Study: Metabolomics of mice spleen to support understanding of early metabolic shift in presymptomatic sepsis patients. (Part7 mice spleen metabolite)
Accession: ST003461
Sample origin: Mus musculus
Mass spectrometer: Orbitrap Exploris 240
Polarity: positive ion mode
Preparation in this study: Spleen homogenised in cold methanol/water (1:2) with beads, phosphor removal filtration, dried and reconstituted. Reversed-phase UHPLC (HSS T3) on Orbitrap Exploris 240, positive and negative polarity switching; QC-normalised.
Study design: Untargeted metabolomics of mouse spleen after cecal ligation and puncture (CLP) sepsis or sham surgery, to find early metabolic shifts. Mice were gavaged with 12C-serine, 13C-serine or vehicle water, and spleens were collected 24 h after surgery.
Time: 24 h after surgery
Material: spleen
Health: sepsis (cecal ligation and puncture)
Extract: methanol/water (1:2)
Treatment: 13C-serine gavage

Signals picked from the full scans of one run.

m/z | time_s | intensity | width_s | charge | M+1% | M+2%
223.130 | 437 | 6.1e5 | 4 | - | - | -
179.961 | 437 | 5.7e5 | 3 | - | - | -
133.101 | 437 | 5.5e5 | 3 | - | - | -
202.144 | 437 | 5.3e5 | 3 | - | - | -
93.070 | 437 | 4.2e5 | 3 | - | - | -
181.071 | 437 | 3.0e5 | 3 | - | - | -
142.123 | 437 | 2.9e5 | 3 | - | - | -
651.872 | 437 | 2.7e6 | 3 | 2 | 72 | -
231.207 | 437 | 2.4e6 | 3 | - | - | -
211.094 | 437 | 1.5e6 | 3 | - | - | -
725.379 | 437 | 1.4e6 | 3 | 3 | 112 | -
842.053 | 437 | 7.1e5 | 3 | - | - | -
834.691 | 437 | 7.1e5 | 3 | - | - | -
189.112 | 437 | 5.7e5 | 5 | - | - | -
171.102 | 437 | 5.7e5 | 5 | - | - | -
203.128 | 437 | 5.3e5 | 3 | - | - | -
225.043 | 437 | 4.5e5 | 2 | - | - | -
123.117 | 437 | 4.1e5 | 9 | - | - | -
834.942 | 437 | 4.0e5 | 5 | - | - | -
841.852 | 437 | 3.9e5 | 3 | - | - | -
183.102 | 437 | 3.8e5 | 9 | - | - | -
367.238 | 438 | 2.4e6 | 3 | - | - | -
756.741 | 438 | 5.3e5 | 3 | - | - | -
195.138 | 438 | 3.7e5 | 7 | - | - | -
757.079 | 438 | 3.2e5 | 3 | - | - | -
204.105 | 439 | 4.7e5 | 3 | - | - | -
452.241 | 439 | 3.1e5 | 3 | - | - | -
101.096 | 439 | 1.8e6 | 3 | - | - | -
172.133 | 439 | 1.8e6 | 3 | - | - | -
227.125 | 439 | 1.6e6 | 3 | - | - | -
185.115 | 439 | 1.0e6 | 3 | - | - | -
155.107 | 439 | 9.3e5 | 5 | - | - | -
83.086 | 439 | 4.6e5 | 3 | - | - | -
109.101 | 439 | 3.9e5 | 15 | - | - | -
213.160 | 440 | 2.0e6 | 3 | - | - | -
195.099 | 440 | 6.8e5 | 3 | - | - | -
146.118 | 440 | 5.9e5 | 4 | - | - | -
173.117 | 440 | 3.8e5 | 5 | - | - | -
154.123 | 440 | 3.0e5 | 4 | - | - | -
129.091 | 441 | 7.2e5 | 3 | - | - | -
88.076 | 441 | 3.8e5 | 71 | - | - | -
780.200 | 442 | 1.4e6 | 3 | - | - | -
780.000 | 442 | 1.2e6 | 3 | - | - | -
780.399 | 442 | 1.1e6 | 5 | - | - | -
780.601 | 442 | 1.1e6 | 3 | - | - | -
198.149 | 442 | 9.9e5 | 3 | - | - | -
89.071 | 443 | 1.5e6 | 3 | - | - | -
177.127 | 443 | 7.3e5 | 3 | - | - | -
186.149 | 443 | 5.1e5 | 3 | - | - | -
254.173 | 443 | 2.8e6 | 3 | - | - | -
255.207 | 443 | 2.3e6 | 3 | - | - | -
222.146 | 443 | 1.6e6 | 3 | - | - | -
207.159 | 443 | 1.4e6 | 3 | - | - | -
183.138 | 443 | 1.1e6 | 3 | - | - | -
779.800 | 443 | 5.2e5 | 3 | - | - | -
151.096 | 443 | 4.8e5 | 7 | - | - | -
261.127 | 444 | 2.7e6 | 3 | - | - | -
95.085 | 444 | 9.7e5 | 3 | - | - | -
649.426 | 445 | 2.4e6 | 3 | - | - | -
479.321 | 445 | 2.2e6 | 3 | - | - | -
739.560 | 445 | 1.7e6 | 5 | - | - | -
798.562 | 445 | 1.5e6 | 5 | - | - | -
900.159 | 445 | 1.3e6 | 5 | - | - | -
796.642 | 446 | 3.2e6 | 4 | - | - | -
739.740 | 446 | 3.2e6 | 3 | - | - | -
767.027 | 446 | 3.2e6 | 4 | - | - | -
862.736 | 446 | 3.0e6 | 3 | - | - | -
828.388 | 446 | 3.0e6 | 3 | - | - | -
900.245 | 446 | 2.9e6 | 3 | - | - | -
900.377 | 446 | 2.8e6 | 3 | - | - | -
862.779 | 446 | 2.7e6 | 3 | - | - | -
796.333 | 446 | 2.6e6 | 3 | - | - | -
556.407 | 446 | 2.5e6 | 3 | - | - | -
900.465 | 446 | 2.5e6 | 3 | - | - | -
828.427 | 446 | 2.5e6 | 5 | - | - | -
828.147 | 446 | 2.4e6 | 4 | - | - | -
828.308 | 446 | 2.4e6 | 5 | - | - | -
796.720 | 446 | 2.2e6 | 4 | - | - | -
350.181 | 446 | 2.2e6 | 3 | - | - | -
828.587 | 446 | 2.1e6 | 3 | - | - | -
862.820 | 446 | 2.1e6 | 4 | - | - | -
796.605 | 446 | 2.1e6 | 4 | - | - | -
796.758 | 446 | 1.8e6 | 4 | - | - | -
900.332 | 446 | 1.7e6 | 3 | - | - | -
828.065 | 446 | 1.7e6 | 2 | - | - | -
900.202 | 446 | 1.7e6 | 3 | - | - | -
714.234 | 446 | 1.7e6 | 3 | - | - | -
828.508 | 446 | 1.6e6 | 3 | - | - | -
862.652 | 446 | 1.5e6 | 3 | - | - | -
767.619 | 446 | 1.4e6 | 5 | - | - | -
827.742 | 446 | 1.4e6 | 6 | - | - | -
941.119 | 446 | 1.3e6 | 5 | - | - | -
766.804 | 446 | 1.2e6 | 4 | - | - | -
900.029 | 446 | 9.8e5 | 5 | - | - | -
812.453 | 446 | 8.4e5 | 3 | - | - | -
767.064 | 447 | 3.3e6 | 3 | - | - | -
739.705 | 447 | 3.3e6 | 3 | - | - | -
766.915 | 447 | 3.3e6 | 3 | 3 | 94 | -
739.633 | 447 | 3.1e6 | 3 | - | - | -
767.138 | 447 | 3.1e6 | 3 | - | - | -
739.525 | 447 | 3.1e6 | 3 | - | - | -
828.467 | 447 | 3.0e6 | 4 | - | - | -
862.695 | 447 | 2.8e6 | 3 | - | - | -
767.100 | 447 | 2.7e6 | 5 | - | - | -
739.597 | 447 | 2.1e6 | 4 | - | - | -
796.297 | 447 | 2.0e6 | 3 | - | - | -
830.506 | 447 | 2.0e6 | 4 | - | - | -
767.212 | 447 | 1.7e6 | 4 | - | - | -
941.074 | 447 | 1.7e6 | 5 | - | - | -
739.918 | 447 | 1.7e6 | 4 | - | - | -
767.841 | 447 | 1.6e6 | 5 | - | - | -
828.106 | 447 | 1.6e6 | 3 | - | - | -
767.691 | 447 | 1.6e6 | 4 | - | - | -
940.981 | 447 | 1.5e6 | 6 | - | - | -
739.810 | 447 | 1.4e6 | 4 | - | - | -
941.214 | 447 | 1.4e6 | 3 | - | - | -
768.985 | 447 | 1.4e6 | 3 | - | - | -
714.094 | 447 | 1.1e6 | 3 | - | - | -
798.642 | 447 | 1.0e6 | 5 | - | - | -
797.063 | 447 | 9.9e5 | 5 | - | - | -
815.297 | 447 | 9.6e5 | 4 | - | - | -
769.098 | 447 | 8.5e5 | 3 | - | - | -
652.555 | 447 | 2.2e6 | 3 | - | - | -
828.663 | 447 | 1.6e6 | 4 | - | - | -
714.162 | 447 | 1.5e6 | 3 | - | - | -
714.301 | 447 | 1.4e6 | 3 | - | - | -
728.608 | 447 | 1.0e6 | 3 | - | - | -
869.143 | 447 | 8.1e5 | 4 | - | - | -
203.086 | 447 | 6.4e5 | 11 | - | - | -
942.180 | 448 | 2.1e6 | 2 | 3 | 152 | -
934.014 | 448 | 1.7e6 | 3 | - | - | -
933.764 | 448 | 1.3e6 | 3 | - | - | -
773.644 | 448 | 1.2e6 | 4 | - | - | -
830.423 | 448 | 1.0e6 | 4 | - | - | -
606.087 | 449 | 2.2e6 | 3 | - | - | -
309.227 | 449 | 1.5e6 | 4 | - | - | -
963.292 | 450 | 1.4e6 | 3 | - | - | -
775.433 | 450 | 1.3e6 | 5 | - | - | -
167.107 | 450 | 4.0e5 | 11 | - | - | -
78.210 | 450 | 3.1e6 | 3 | - | - | -
563.711 | 450 | 2.6e6 | 3 | - | - | -
717.114 | 450 | 2.5e6 | 3 | 2 | 44 | -
709.130 | 450 | 2.5e6 | 3 | 2 | 53 | -
78.154 | 450 | 2.4e6 | 3 | - | - | -
202.078 | 450 | 2.4e6 | 12 | - | - | -
717.364 | 450 | 2.3e6 | 3 | - | - | -
132.958 | 450 | 2.2e6 | 422 | - | - | -
708.879 | 450 | 2.0e6 | 3 | 2 | 116 | -
78.238 | 450 | 1.8e6 | 3 | - | - | -
944.835 | 450 | 1.6e6 | 3 | 3 | 188 | -
955.815 | 450 | 1.1e6 | 3 | - | - | -
965.493 | 451 | 2.5e6 | 3 | 2 | 101 | -
966.247 | 451 | 2.1e6 | 2 | - | - | -
856.802 | 451 | 2.0e6 | 3 | - | - | -
965.242 | 451 | 1.2e6 | 4 | - | - | -
772.798 | 451 | 1.1e6 | 3 | - | - | -
155.107 | 452 | 6.8e5 | 7 | - | - | -
293.196 | 452 | 4.7e5 | 3 | - | - | -
212.165 | 453 | 1.3e6 | 3 | - | - | -
236.072 | 454 | 1.7e6 | 3 | - | - | -
158.027 | 454 | 1.6e6 | 3 | - | - | -
214.180 | 455 | 1.8e6 | 3 | - | - | -
268.188 | 455 | 8.3e5 | 3 | - | - | -
109.065 | 455 | 6.0e5 | 3 | - | - | -
236.162 | 455 | 5.8e5 | 3 | - | - | -
151.112 | 455 | 3.5e5 | 4 | - | - | -
287.149 | 456 | 2.2e6 | 3 | - | - | -
347.170 | 456 | 1.1e6 | 3 | - | - | -
891.488 | 456 | 1.0e6 | 3 | 1 | 34 | -
891.821 | 456 | 8.3e5 | 3 | - | - | -
892.158 | 456 | 5.0e5 | 5 | - | - | -
728.444 | 456 | 3.8e5 | 3 | - | - | -
227.128 | 456 | 2.9e5 | 7 | - | - | -
207.138 | 456 | 2.2e6 | 3 | - | - | -
203.128 | 457 | 1.3e6 | 3 | - | - | -
225.110 | 457 | 5.3e5 | 3 | - | - | -
185.117 | 457 | 4.2e5 | 7 | - | - | -
238.179 | 457 | 4.2e5 | 5 | - | - | -
217.143 | 457 | 4.1e5 | 5 | - | - | -
669.370 | 458 | 9.8e5 | 3 | 2 | 50 | -
181.122 | 458 | 9.4e5 | 3 | - | - | -
669.119 | 458 | 6.9e5 | 3 | 2 | 117 | -
461.291 | 458 | 6.9e5 | 3 | - | - | -
483.304 | 458 | 6.8e5 | 3 | - | - | -
686.048 | 458 | 6.3e5 | 3 | - | - | -
822.659 | 458 | 4.9e5 | 3 | - | - | -
628.603 | 458 | 1.0e6 | 3 | - | - | -
505.317 | 458 | 9.1e5 | 3 | - | - | -
527.330 | 458 | 7.1e5 | 3 | - | - | -
692.878 | 458 | 3.0e5 | 3 | - | - | -
381.254 | 459 | 1.1e6 | 3 | - | - | -
628.352 | 459 | 7.5e5 | 3 | 2 | 94 | -
549.343 | 459 | 7.3e5 | 3 | - | - | -
571.357 | 459 | 5.7e5 | 3 | - | - | -
837.803 | 459 | 3.9e5 | 3 | - | - | -
820.454 | 460 | 2.4e6 | 3 | - | - | -
87.044 | 460 | 2.4e6 | 3 | - | - | -
683.211 | 460 | 2.0e6 | 3 | 1 | 47 | -
819.653 | 460 | 1.8e6 | 3 | 1 | 78 | -
205.143 | 460 | 1.3e6 | 3 | - | - | -
